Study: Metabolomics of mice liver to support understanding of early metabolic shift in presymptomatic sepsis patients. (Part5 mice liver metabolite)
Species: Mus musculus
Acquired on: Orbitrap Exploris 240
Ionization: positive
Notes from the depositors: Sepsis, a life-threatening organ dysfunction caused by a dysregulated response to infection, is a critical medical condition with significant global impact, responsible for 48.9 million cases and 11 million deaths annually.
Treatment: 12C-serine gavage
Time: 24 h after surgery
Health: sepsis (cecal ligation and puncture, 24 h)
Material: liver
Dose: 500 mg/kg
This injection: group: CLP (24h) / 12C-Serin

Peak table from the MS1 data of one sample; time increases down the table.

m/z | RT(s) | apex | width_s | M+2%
175.002 | 257 | 2.6e5 | 4 | -
225.126 | 258 | 8.3e4 | 7 | -
295.891 | 258 | 6.2e4 | 38 | -
381.800 | 258 | 5.9e4 | 32 | -
215.994 | 259 | 1.9e5 | 5 | -
119.959 | 259 | 1.5e5 | 18 | -
217.992 | 259 | 9.5e4 | 5 | -
288.203 | 259 | 8.7e4 | 3 | -
216.978 | 259 | 6.0e4 | 7 | -
73.969 | 260 | 2.5e5 | 28 | -
181.026 | 260 | 1.2e5 | 3 | -
84.044 | 262 | 2.1e5 | 20 | -
75.044 | 262 | 9.5e4 | 9 | -
167.091 | 262 | 6.6e5 | 10 | -
189.073 | 262 | 5.4e5 | 8 | -
152.107 | 262 | 5.0e5 | 7 | -
112.050 | 262 | 4.8e5 | 2 | -
146.118 | 262 | 4.2e5 | 9 | -
139.050 | 262 | 2.3e5 | 4 | -
121.040 | 262 | 1.3e5 | 4 | -
119.070 | 262 | 6.2e4 | 11 | -
262.128 | 263 | 2.5e5 | 3 | -
226.082 | 263 | 2.3e5 | 2 | -
202.071 | 263 | 1.1e5 | 3 | -
228.098 | 264 | 2.1e5 | 3 | -
148.977 | 264 | 2.0e5 | 76 | -
250.080 | 264 | 1.2e5 | 3 | -
113.054 | 264 | 9.0e4 | 3 | -
484.828 | 264 | 8.1e4 | 12 | -
182.081 | 265 | 6.5e5 | 4 | -
165.055 | 265 | 2.9e5 | 3 | -
136.076 | 265 | 1.6e5 | 4 | -
219.134 | 265 | 1.5e5 | 4 | -
114.066 | 265 | 8.2e4 | 20 | -
288.203 | 266 | 3.9e5 | 3 | -
338.182 | 266 | 1.2e5 | 3 | -
89.964 | 267 | 4.6e5 | 16 | -
79.956 | 267 | 6.6e4 | 15 | -
485.811 | 267 | 6.4e4 | 11 | -
126.066 | 268 | 6.7e5 | 2 | -
202.119 | 268 | 2.6e5 | 4 | -
221.095 | 268 | 1.4e5 | 3 | -
204.087 | 269 | 3.0e5 | 3 | -
236.113 | 269 | 1.6e5 | 3 | -
186.076 | 269 | 1.0e5 | 3 | -
74.060 | 270 | 2.8e5 | 12 | -
667.078 | 270 | 2.3e5 | 2 | -
130.050 | 270 | 7.8e4 | 13 | -
306.155 | 271 | 7.3e5 | 2 | -
102.091 | 271 | 8.2e4 | 4 | -
204.979 | 271 | 6.6e4 | 3 | -
371.113 | 272 | 2.8e5 | 3 | -
74.096 | 272 | 3.1e5 | 13 | -
187.108 | 273 | 2.0e5 | 3 | -
381.159 | 273 | 8.6e4 | 3 | -
247.129 | 273 | 6.8e4 | 3 | -
175.023 | 274 | 2.6e5 | 3 | -
276.101 | 274 | 2.4e5 | 4 | -
252.965 | 274 | 1.3e5 | 3 | -
154.025 | 274 | 1.0e5 | 3 | -
352.890 | 274 | 7.0e4 | 3 | -
370.901 | 274 | 7.0e4 | 3 | -
84.044 | 274 | 2.0e5 | 146 | -
89.964 | 275 | 3.6e5 | 57 | -
260.160 | 275 | 1.3e5 | 3 | -
344.147 | 276 | 2.3e5 | 3 | -
175.108 | 276 | 1.5e5 | 3 | -
104.071 | 276 | 1.2e5 | 3 | -
283.033 | 277 | 3.6e5 | 3 | -
345.002 | 277 | 2.9e5 | 3 | -
133.050 | 277 | 2.4e5 | 3 | -
444.926 | 277 | 1.7e5 | 3 | -
306.155 | 277 | 1.7e5 | 3 | -
233.150 | 277 | 1.2e5 | 3 | -
154.123 | 277 | 1.1e5 | 3 | -
118.123 | 277 | 9.8e4 | 3 | -
97.028 | 277 | 7.1e4 | 3 | -
241.128 | 277 | 6.1e4 | 4 | -
268.154 | 277 | 5.7e4 | 9 | -
350.181 | 277 | 2.3e5 | 3 | -
136.062 | 277 | 1.0e5 | 22 | -
292.175 | 279 | 7.6e4 | 6 | -
342.177 | 279 | 6.1e4 | 3 | -
86.060 | 279 | 2.1e5 | 4 | -
338.182 | 279 | 2.0e5 | 3 | -
247.129 | 279 | 8.5e4 | 2 | -
338.075 | 280 | 4.2e5 | 3 | -
196.181 | 280 | 2.5e5 | 3 | -
210.112 | 280 | 1.6e5 | 10 | -
96.044 | 280 | 1.5e5 | 45 | -
260.160 | 281 | 2.8e5 | 3 | -
327.682 | 281 | 2.7e5 | 2 | -
132.958 | 282 | 7.3e5 | 26 | -
359.204 | 282 | 2.8e5 | 3 | -
121.954 | 283 | 7.5e4 | 233 | -
202.004 | 284 | 2.4e5 | 4 | -
252.123 | 284 | 1.6e5 | 11 | -
204.002 | 284 | 1.0e5 | 3 | -
79.042 | 284 | 8.6e4 | 3 | -
260.197 | 284 | 7.3e4 | 3 | -
145.037 | 284 | 7.2e4 | 3 | -
222.980 | 284 | 6.6e4 | 3 | -
145.049 | 284 | 1.6e5 | 3 | -
250.144 | 284 | 1.6e5 | 8 | -
215.139 | 284 | 6.0e4 | 4 | -
233.150 | 285 | 2.6e5 | 3 | -
294.181 | 285 | 1.5e5 | 3 | -
172.170 | 285 | 8.6e4 | 7 | -
260.106 | 285 | 6.2e4 | 3 | -
135.044 | 286 | 6.7e4 | 7 | -
211.033 | 287 | 3.0e5 | 3 | -
166.072 | 287 | 2.3e5 | 4 | -
300.084 | 287 | 1.7e5 | 2 | -
202.108 | 287 | 7.0e4 | 4 | -
303.145 | 288 | 6.9e4 | 3 | -
126.066 | 288 | 1.6e5 | 2 | -
97.028 | 288 | 1.3e5 | 5 | -
89.071 | 288 | 7.7e4 | 174 | -
72.044 | 288 | 7.2e4 | 14 | -
227.032 | 288 | 6.6e4 | 3 | -
236.128 | 289 | 3.4e5 | 11 | -
229.155 | 289 | 1.9e5 | 3 | -
217.068 | 289 | 1.0e5 | 14 | -
288.203 | 290 | 4.0e5 | 4 | -
245.161 | 290 | 2.8e5 | 3 | -
156.138 | 291 | 1.6e5 | 4 | -
238.093 | 291 | 1.7e5 | 3 | -
212.206 | 293 | 6.0e4 | 4 | -
172.133 | 294 | 2.0e5 | 3 | -
177.076 | 294 | 9.4e4 | 12 | -
196.097 | 294 | 7.8e4 | 3 | -
431.819 | 294 | 6.7e4 | 25 | 23
217.057 | 294 | 4.7e5 | 3 | -
174.051 | 294 | 3.5e5 | 3 | -
254.038 | 294 | 3.0e5 | 3 | -
287.039 | 294 | 1.9e5 | 3 | -
217.118 | 294 | 1.1e5 | 2 | -
164.057 | 295 | 3.5e5 | 3 | -
165.041 | 295 | 3.1e5 | 3 | -
186.039 | 295 | 6.0e4 | 2 | -
175.048 | 296 | 7.5e5 | 3 | -
261.144 | 296 | 1.7e5 | 3 | -
159.013 | 296 | 9.7e4 | 117 | -
113.035 | 296 | 6.3e4 | 3 | -
238.144 | 296 | 3.0e5 | 14 | -
168.066 | 296 | 2.9e5 | 4 | -
117.055 | 296 | 1.2e5 | 18 | -
432.220 | 297 | 1.6e5 | 3 | -
178.123 | 297 | 1.2e5 | 11 | -
74.060 | 299 | 2.5e5 | 48 | -
478.108 | 299 | 2.7e5 | 3 | -
69.045 | 300 | 4.7e5 | 20 | -
203.139 | 300 | 3.6e5 | 3 | -
139.050 | 300 | 2.0e5 | 5 | -
246.206 | 300 | 1.6e5 | 2 | -
140.034 | 300 | 5.9e4 | 3 | -
288.203 | 301 | 5.4e5 | 4 | -
268.104 | 301 | 2.6e5 | 2 | -
147.047 | 301 | 2.1e5 | 3 | -
164.074 | 301 | 1.1e5 | 3 | -
247.111 | 302 | 3.1e5 | 3 | -
431.141 | 302 | 1.8e5 | 3 | -
261.144 | 302 | 2.3e5 | 3 | -
379.753 | 302 | 7.5e4 | 3 | -
175.036 | 302 | 6.1e4 | 172 | -
138.043 | 303 | 5.5e5 | 3 | -
599.090 | 303 | 5.0e5 | 3 | -
369.013 | 303 | 3.6e5 | 3 | -
322.187 | 303 | 2.6e5 | 3 | -
601.089 | 303 | 2.4e5 | 3 | -
119.959 | 303 | 2.1e5 | 116 | -
282.170 | 303 | 6.8e4 | 7 | -
310.176 | 304 | 3.4e5 | 8 | -
313.125 | 304 | 3.0e5 | 3 | -
224.122 | 304 | 1.2e5 | 23 | -
159.028 | 304 | 9.1e4 | 4 | -
254.139 | 304 | 6.0e4 | 18 | -
114.066 | 305 | 8.7e4 | 31 | -
350.035 | 305 | 6.3e4 | 5 | -
148.097 | 306 | 6.0e4 | 324 | -
222.079 | 306 | 2.5e5 | 3 | -
288.203 | 306 | 1.0e5 | 4 | -
246.206 | 307 | 1.0e5 | 3 | -
152.057 | 307 | 9.7e4 | 3 | -
284.099 | 307 | 9.7e4 | 3 | -
203.139 | 308 | 3.2e5 | 3 | -
86.096 | 308 | 1.5e5 | 4 | -
401.214 | 308 | 7.3e4 | 3 | -
204.087 | 308 | 6.8e4 | 4 | -
173.078 | 308 | 1.6e5 | 9 | -
133.086 | 308 | 1.5e5 | 9 | -
168.123 | 308 | 1.5e5 | 4 | -
347.229 | 308 | 1.4e5 | 3 | -
187.144 | 308 | 9.7e4 | 3 | -
348.070 | 308 | 6.1e4 | 3 | -
89.060 | 309 | 6.5e5 | 9 | -
346.091 | 310 | 1.7e5 | 3 | -
159.029 | 311 | 3.7e5 | 3 | -
293.113 | 311 | 2.8e5 | 2 | -
259.079 | 311 | 9.9e4 | 3 | -
